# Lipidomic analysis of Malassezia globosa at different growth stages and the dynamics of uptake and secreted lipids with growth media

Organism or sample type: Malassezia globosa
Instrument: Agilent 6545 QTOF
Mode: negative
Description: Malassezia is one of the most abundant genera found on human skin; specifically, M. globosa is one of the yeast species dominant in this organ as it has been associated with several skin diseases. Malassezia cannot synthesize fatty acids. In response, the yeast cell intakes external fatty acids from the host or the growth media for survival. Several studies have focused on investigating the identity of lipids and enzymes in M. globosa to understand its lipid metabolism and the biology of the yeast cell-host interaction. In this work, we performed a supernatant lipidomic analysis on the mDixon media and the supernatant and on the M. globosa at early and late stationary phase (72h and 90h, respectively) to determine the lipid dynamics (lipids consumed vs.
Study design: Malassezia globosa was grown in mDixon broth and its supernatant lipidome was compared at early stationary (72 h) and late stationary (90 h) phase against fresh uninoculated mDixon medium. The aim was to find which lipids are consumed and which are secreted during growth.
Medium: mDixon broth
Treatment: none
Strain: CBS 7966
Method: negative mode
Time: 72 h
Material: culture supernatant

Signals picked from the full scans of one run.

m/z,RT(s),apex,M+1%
191.016,910,1.8e3,-
415.321,910,1.5e3,-
246.027,910,1.4e3,-
337.207,910,1.1e3,-
223.028,910,1.0e3,-
339.201,911,2.2e3,-
128.999,911,2.0e3,-
220.027,911,9.6e2,-
730.621,911,9.3e2,-
459.316,911,1.2e3,-
118.996,911,9.5e2,-
460.332,911,9.1e2,-
206.015,912,1.2e3,-
156.014,912,1.7e3,-
176.019,912,1.3e3,-
147.064,912,1.0e3,-
473.312,912,1.4e3,-
165.041,912,1.1e3,-
192.015,913,1.1e3,-
177.016,914,1.5e3,-
109.041,914,1.4e3,-
234.026,915,1.6e3,-
201.022,917,2.2e3,-
230.015,917,1.0e3,-
246.065,917,1.0e3,-
218.032,918,1.5e3,-
233.029,918,9.3e2,-
202.999,919,9.3e2,-
190.019,920,1.9e3,-
247.024,921,1.5e3,-
116.025,921,9.9e2,-
221.024,921,9.5e2,-
173.011,921,1.2e3,-
249.021,922,1.7e3,-
129.004,923,1.2e3,-
164.984,924,9.3e2,-
186.956,925,1.0e3,-
248.025,925,2.2e3,-
429.285,925,9.1e2,-
247.027,926,1.1e3,-
160.009,927,1.2e3,-
473.310,929,1.5e3,-
182.988,929,1.2e3,-
113.003,930,2.0e3,-
202.999,930,9.5e2,-
459.316,930,1.1e3,-
105.017,930,1.5e3,-
104.001,930,1.3e3,-
109.041,931,9.6e2,-
218.013,931,9.6e2,-
247.061,931,1.4e3,-
220.028,932,1.2e3,-
217.035,933,9.6e2,-
176.020,933,1.3e3,-
234.026,934,1.4e3,-
160.009,935,9.8e2,-
501.306,936,9.3e2,-
159.022,937,9.8e2,-
176.005,937,1.1e3,-
247.025,938,1.3e3,-
216.016,938,1.1e3,-
220.027,939,9.8e2,-
160.011,939,9.3e2,-
501.322,939,9.3e2,-
262.039,939,9.4e2,-
223.028,940,1.0e3,-
1243.282,940,9.1e2,80
1241.282,940,9.8e2,-
313.079,940,9.7e2,-
239.060,941,2.0e3,-
165.041,941,1.1e3,-
128.999,944,1.5e3,-
129.003,944,1.3e3,-
1155.266,945,1.6e3,-
557.334,945,1.1e3,-
1153.265,945,2.0e3,-
231.013,945,1.0e3,-
248.026,946,1.5e3,-
218.014,946,9.2e2,-
500.322,946,9.5e2,-
1154.266,946,2.1e3,-
175.874,946,1.3e3,-
1156.264,946,1.2e3,-
128.002,947,1.4e3,-
235.023,947,1.3e3,-
146.012,949,1.9e3,-
177.003,949,1.3e3,-
230.014,950,9.9e2,-
119.025,950,9.6e2,-
278.035,951,9.1e2,-
415.322,952,1.0e3,-
186.956,952,9.1e2,-
219.030,952,1.0e3,-
657.394,953,2.4e3,53
1107.279,953,1.1e3,84
221.025,953,1.0e3,-
107.025,954,1.1e3,-
219.049,954,2.1e3,-
160.009,954,1.0e3,-
170.833,955,1.5e3,-
207.011,955,1.5e3,-
501.308,955,1.2e3,-
532.325,955,1.1e3,-
134.895,955,1.1e3,-
131.036,956,1.1e3,-
142.925,956,9.2e2,-
247.062,958,1.5e3,-
221.025,958,1.3e3,-
462.314,958,1.3e3,-
119.026,958,9.7e2,-
246.065,960,1.3e3,-
500.310,961,9.8e2,-
231.013,961,1.1e3,-
557.368,962,1.0e3,-
250.022,962,9.9e2,-
165.041,962,9.7e2,-
168.836,963,9.9e2,-
248.025,964,2.1e3,-
161.004,964,1.1e3,-
145.049,964,9.1e2,-
235.023,966,1.7e3,-
474.312,966,9.1e2,-
609.560,966,1.5e3,47
129.003,966,1.0e3,-
245.030,966,9.6e2,-
255.233,967,1.1e3,-
102.005,967,1.2e3,-
207.009,968,9.2e2,-
177.001,968,1.2e3,-
182.988,969,1.2e3,-
159.021,969,9.9e2,-
339.329,971,9.9e2,-
207.011,972,1.2e3,-
639.537,972,1.2e3,45
613.521,972,1.3e3,62
142.925,972,1.2e3,-
128.999,974,1.4e3,-
230.014,974,9.1e2,-
116.026,975,9.4e2,-
156.014,975,1.4e3,-
247.025,976,1.4e3,-
251.018,978,9.8e2,-
246.027,979,1.1e3,-
235.023,979,1.5e3,-
190.019,979,1.8e3,-
147.064,979,1.0e3,-
175.874,980,1.2e3,-
460.331,981,9.8e2,-
145.016,981,9.2e2,-
223.027,981,9.1e2,-
182.988,981,1.2e3,-
160.009,981,1.1e3,-
1063.251,981,9.2e2,99
218.053,982,9.2e2,-
129.002,982,1.5e3,-
247.025,983,1.2e3,-
159.032,984,1.0e3,-
173.010,984,9.6e2,-
501.325,985,1.1e3,52
192.015,985,1.0e3,-
159.021,986,1.3e3,-
221.024,986,1.3e3,-
176.020,986,1.1e3,-
189.022,987,1.1e3,-
533.318,987,9.2e2,-
246.065,987,1.6e3,-
161.006,988,1.1e3,-
233.030,989,9.2e2,-
118.996,989,1.4e3,-
461.329,989,1.3e3,-
429.284,989,1.0e3,-
501.308,990,9.1e2,-
202.999,990,1.0e3,-
381.233,990,9.3e2,-
729.618,991,2.0e3,51
134.895,991,1.1e3,-
490.318,991,1.1e3,-
125.900,991,9.5e2,-
173.008,991,1.2e3,-
825.632,992,1.1e3,-
201.056,992,9.4e2,-
443.351,992,1.6e3,32
231.013,992,1.0e3,-
416.326,992,1.4e3,-
471.382,993,1.4e3,38
445.319,993,1.1e3,-
161.005,993,1.5e3,-
246.066,993,1.0e3,-
158.036,993,9.1e2,-
452.295,993,9.1e2,-
230.015,994,1.0e3,-
234.026,994,1.3e3,-
155.017,994,9.2e2,-
105.017,995,1.4e3,-
462.313,995,1.2e3,-
326.189,995,1.2e3,-
335.013,995,1.4e3,-
557.366,995,9.7e2,-
501.314,996,9.3e2,-
206.014,996,1.6e3,-
255.234,997,1.1e3,-
231.012,997,1.1e3,-
217.013,998,1.1e3,-
173.011,998,1.1e3,-
501.306,998,9.9e2,-
418.326,998,9.4e2,-
200.021,998,9.1e2,-
337.206,998,2.0e3,-
217.033,998,9.8e2,-
805.987,998,1.1e3,-
159.021,998,9.6e2,-
265.149,999,9.8e2,-
657.515,999,2.2e3,47
247.024,999,1.3e3,-
755.513,999,1.0e3,-
245.028,999,9.5e2,-
216.016,999,9.5e2,-
726.504,1000,1.5e3,-
313.080,1000,1.3e3,-
118.997,1001,1.0e3,-
1315.294,1001,1.0e3,-
429.304,1001,1.5e3,-
134.894,1001,1.1e3,-
165.041,1002,2.1e3,-
1316.301,1002,1.5e3,79
223.029,1002,1.4e3,-
239.060,1002,2.2e3,-
1315.303,1003,1.0e3,-
116.928,1003,1.6e3,-
175.021,1003,1.4e3,-
218.053,1004,1.1e3,-
128.001,1005,1.3e3,-
159.021,1005,1.1e3,-
504.322,1006,1.1e3,-
161.004,1006,1.1e3,-
429.284,1006,9.6e2,-
220.028,1006,1.1e3,-
182.989,1007,1.0e3,-
490.320,1007,9.7e2,-
262.038,1007,9.2e2,-
219.011,1007,9.0e2,-
413.308,1008,9.8e2,-
159.022,1009,1.2e3,-
104.997,1009,2.5e3,-
458.318,1009,1.1e3,-
102.005,1009,1.1e3,-
753.518,1009,9.7e2,-
233.029,1009,1.0e3,-
502.326,1010,1.0e3,-
560.331,1010,1.1e3,-
172.830,1010,1.1e3,-
129.021,1010,2.2e3,-
557.334,1011,1.0e3,-
415.322,1011,1.4e3,-
116.026,1012,1.2e3,-
142.925,1012,1.4e3,-
105.017,1012,1.7e3,-
173.011,1012,1.2e3,-
1227.285,1013,2.0e3,82
245.030,1014,9.9e2,-
231.011,1014,9.8e2,-
148.008,1014,1.4e3,-
501.319,1014,1.0e3,-
428.306,1014,9.4e2,-
128.997,1015,9.4e2,-
201.056,1015,1.2e3,-
221.009,1015,1.0e3,-
139.007,1016,1.9e3,-
129.004,1016,1.2e3,-
1197.236,1017,9.1e2,109
558.333,1017,1.8e3,-
501.328,1017,9.3e2,-
235.023,1018,1.2e3,-
149.004,1018,1.8e3,-
218.031,1020,1.9e3,-
490.317,1020,1.0e3,-
189.022,1020,1.0e3,-
462.314,1021,1.3e3,-
160.009,1021,1.0e3,-
461.330,1021,1.0e3,-
231.012,1021,9.2e2,-
145.016,1023,9.7e2,-
955.971,1023,1.8e3,-
490.321,1024,9.2e2,-
247.061,1024,1.2e3,-
186.007,1025,2.0e3,-
182.989,1025,1.1e3,-
263.036,1026,9.7e2,-
193.011,1026,1.1e3,-
217.035,1026,1.0e3,-
262.038,1027,1.0e3,-
513.329,1027,1.7e3,-
163.004,1027,1.6e3,-
161.004,1027,1.1e3,-
247.025,1029,1.1e3,-
504.322,1030,9.1e2,-
189.023,1030,9.7e2,-
501.307,1032,1.2e3,-
246.065,1034,1.1e3,-
517.322,1034,1.9e3,35
134.865,1034,1.5e3,-
186.957,1034,1.3e3,-
109.041,1034,9.9e2,-
154.984,1034,9.5e2,-
192.015,1037,1.3e3,-
284.269,1037,1.1e3,-
233.031,1038,1.0e3,-
191.017,1038,1.8e3,-
165.041,1038,1.0e3,-
263.036,1039,9.8e2,-
128.999,1039,1.5e3,-
223.028,1039,1.0e3,-
505.319,1039,9.2e2,-
207.011,1039,1.8e3,-
529.322,1039,1.3e3,-
175.874,1039,1.2e3,-
142.925,1040,1.1e3,-
503.321,1040,1.0e3,-
116.928,1041,1.3e3,-
429.304,1043,1.9e3,-
220.027,1045,1.2e3,-
173.009,1046,1.1e3,-
146.012,1046,1.9e3,-
429.284,1046,1.0e3,-
177.016,1046,1.2e3,-
501.325,1046,1.2e3,-
219.029,1047,1.7e3,-
247.024,1047,1.2e3,-
560.331,1047,1.1e3,-
159.022,1047,9.5e2,-
458.317,1047,9.4e2,-
230.015,1047,9.2e2,-
149.004,1048,1.7e3,-
192.015,1048,1.0e3,-
335.013,1049,1.5e3,-
1137.269,1049,1.0e3,-
218.928,1049,1.9e3,-
218.014,1050,9.4e2,-
460.315,1050,2.3e3,-
206.014,1050,1.2e3,-
176.020,1051,1.1e3,-
190.019,1052,2.0e3,-
443.320,1052,1.1e3,-
177.002,1052,1.5e3,-
982.990,1053,1.8e3,-
263.037,1053,9.3e2,-
175.021,1053,1.5e3,-
104.001,1053,1.3e3,-
503.323,1053,1.1e3,-
160.009,1053,1.0e3,-
161.005,1054,1.6e3,-
235.024,1054,1.2e3,-
216.016,1054,1.1e3,-
234.027,1055,1.3e3,-
128.002,1055,1.3e3,-
116.026,1055,1.2e3,-
239.060,1056,1.7e3,-
246.065,1056,1.1e3,-
313.079,1056,1.5e3,-
532.319,1056,1.4e3,-
1389.319,1056,1.1e3,-
326.189,1056,9.1e2,-
165.041,1057,1.9e3,-
219.049,1057,2.0e3,-
1390.319,1057,1.2e3,-
1392.317,1057,1.1e3,60
159.022,1057,9.3e2,-
174.025,1058,1.3e3,-
415.318,1058,1.0e3,-
1391.318,1058,1.3e3,-
637.591,1058,1.1e3,-
218.032,1059,1.6e3,-
246.065,1059,1.1e3,-
219.029,1059,1.3e3,-
168.836,1059,1.1e3,-
119.025,1060,9.5e2,-
461.330,1060,1.2e3,-
182.989,1061,1.2e3,-
172.831,1061,1.2e3,-
235.023,1061,1.1e3,-
192.014,1062,1.0e3,-
533.314,1062,9.2e2,-
102.005,1063,1.2e3,-
232.013,1064,1.4e3,-
217.013,1064,9.5e2,-
415.321,1066,1.3e3,-
559.315,1066,1.0e3,-
730.621,1066,1.2e3,-
452.296,1067,1.1e3,-
163.003,1068,1.4e3,-
501.307,1068,1.0e3,-
500.310,1069,1.1e3,-
418.326,1071,1.1e3,-
162.007,1071,1.0e3,-
461.331,1072,1.1e3,-
1301.303,1073,1.8e3,-
116.025,1073,1.1e3,-
444.322,1073,9.5e2,-
1302.303,1074,1.9e3,89
206.014,1074,1.6e3,-
